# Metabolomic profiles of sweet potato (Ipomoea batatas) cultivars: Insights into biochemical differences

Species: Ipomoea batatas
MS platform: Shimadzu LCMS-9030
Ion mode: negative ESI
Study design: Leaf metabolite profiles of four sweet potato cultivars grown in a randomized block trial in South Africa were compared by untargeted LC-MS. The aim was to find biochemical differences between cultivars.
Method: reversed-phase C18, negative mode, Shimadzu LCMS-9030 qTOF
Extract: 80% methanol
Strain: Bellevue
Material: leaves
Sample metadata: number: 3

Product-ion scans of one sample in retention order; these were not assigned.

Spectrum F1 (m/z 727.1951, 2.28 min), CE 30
#mass/charge	norm. int.
175.0230	100
303.0698	56
321.0826	55
338.7775	34
521.1252	31
727.1955	90

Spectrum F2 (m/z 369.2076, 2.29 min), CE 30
#mass/charge	norm. int.
109.0290	3
117.0195	1
127.0392	5
129.0186	6
135.0449	2
189.0400	2
207.0509	100
207.1274	1
207.1374	1
207.1477	2

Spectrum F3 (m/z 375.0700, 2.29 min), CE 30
#mass/charge	norm. int.
177.0207	100

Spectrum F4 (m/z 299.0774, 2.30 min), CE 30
#mass/charge	norm. int.
137.0249	100

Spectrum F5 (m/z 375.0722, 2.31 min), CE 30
#mass/charge	norm. int.
134.0361	43
142.9781	100
177.0194	76

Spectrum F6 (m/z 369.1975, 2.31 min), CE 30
#mass/charge	norm. int.
101.0242	1
109.0294	3
127.0397	3
129.0186	5
135.0442	2
147.0293	2
179.0349	2
189.0411	1
207.0508	100
207.1368	2
207.1477	1
207.1577	1

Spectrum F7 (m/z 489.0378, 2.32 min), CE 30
#mass/charge	norm. int.
207.0506	100
391.0693	57

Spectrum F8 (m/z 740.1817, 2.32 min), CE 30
#mass/charge	norm. int.
207.0513	100
208.0546	21

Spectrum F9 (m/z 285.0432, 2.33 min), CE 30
#mass/charge	norm. int.
119.0502	100
120.9965	19

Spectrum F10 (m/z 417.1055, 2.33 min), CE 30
#mass/charge	norm. int.
152.0109	100

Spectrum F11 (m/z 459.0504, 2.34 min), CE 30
#mass/charge	norm. int.
201.0160	75
391.0651	100

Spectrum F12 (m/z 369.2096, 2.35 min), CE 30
#mass/charge	norm. int.
108.0209	1
109.0294	2
125.0231	1
127.0406	3
129.0188	6
135.0455	2
147.0301	1
179.0358	1
189.0411	1
207.0510	100
207.1479	1
207.1581	1

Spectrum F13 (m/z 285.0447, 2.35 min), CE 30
#mass/charge	norm. int.
119.0498	100
120.9954	20

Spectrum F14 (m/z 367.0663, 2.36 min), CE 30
#mass/charge	norm. int.
137.0247	100
167.0352	76

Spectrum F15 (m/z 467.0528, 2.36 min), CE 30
#mass/charge	norm. int.
101.6968	21
207.0486	100
207.0559	70

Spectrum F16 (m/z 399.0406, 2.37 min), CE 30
#mass/charge	norm. int.
135.0449	100
151.0044	62
153.0175	58

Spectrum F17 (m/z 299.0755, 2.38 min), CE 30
#mass/charge	norm. int.
137.0243	100

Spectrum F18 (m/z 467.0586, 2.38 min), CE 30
#mass/charge	norm. int.
207.0504	100

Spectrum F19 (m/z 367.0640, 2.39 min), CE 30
#mass/charge	norm. int.
137.0245	100

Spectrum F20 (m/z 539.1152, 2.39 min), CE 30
#mass/charge	norm. int.
161.0233	67
281.0661	97
368.8542	17
383.0994	100

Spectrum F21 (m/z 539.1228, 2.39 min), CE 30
#mass/charge	norm. int.
251.0570	53
383.0990	100

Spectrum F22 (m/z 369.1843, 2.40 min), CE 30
#mass/charge	norm. int.
109.0294	3
127.0395	2
129.0196	7
135.0455	2
147.0310	2
189.0418	1
207.0511	100
207.1272	1
207.1364	1
207.1476	2

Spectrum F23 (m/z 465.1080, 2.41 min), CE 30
#mass/charge	norm. int.
125.0246	83
151.0036	37
177.0154	51
275.0593	27
285.0419	100

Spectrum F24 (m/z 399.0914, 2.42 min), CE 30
#mass/charge	norm. int.
129.0183	89
135.0452	79
153.0195	100

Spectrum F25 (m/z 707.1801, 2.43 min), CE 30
#mass/charge	norm. int.
191.0538	98
707.1810	100

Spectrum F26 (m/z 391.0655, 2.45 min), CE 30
#mass/charge	norm. int.
151.0026	100

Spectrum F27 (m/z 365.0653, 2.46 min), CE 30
#mass/charge	norm. int.
167.0337	100

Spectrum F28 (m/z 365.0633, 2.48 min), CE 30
#mass/charge	norm. int.
167.0354	100

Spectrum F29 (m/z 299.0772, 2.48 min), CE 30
#mass/charge	norm. int.
137.0241	100

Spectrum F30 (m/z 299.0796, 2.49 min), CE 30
#mass/charge	norm. int.
137.0241	100
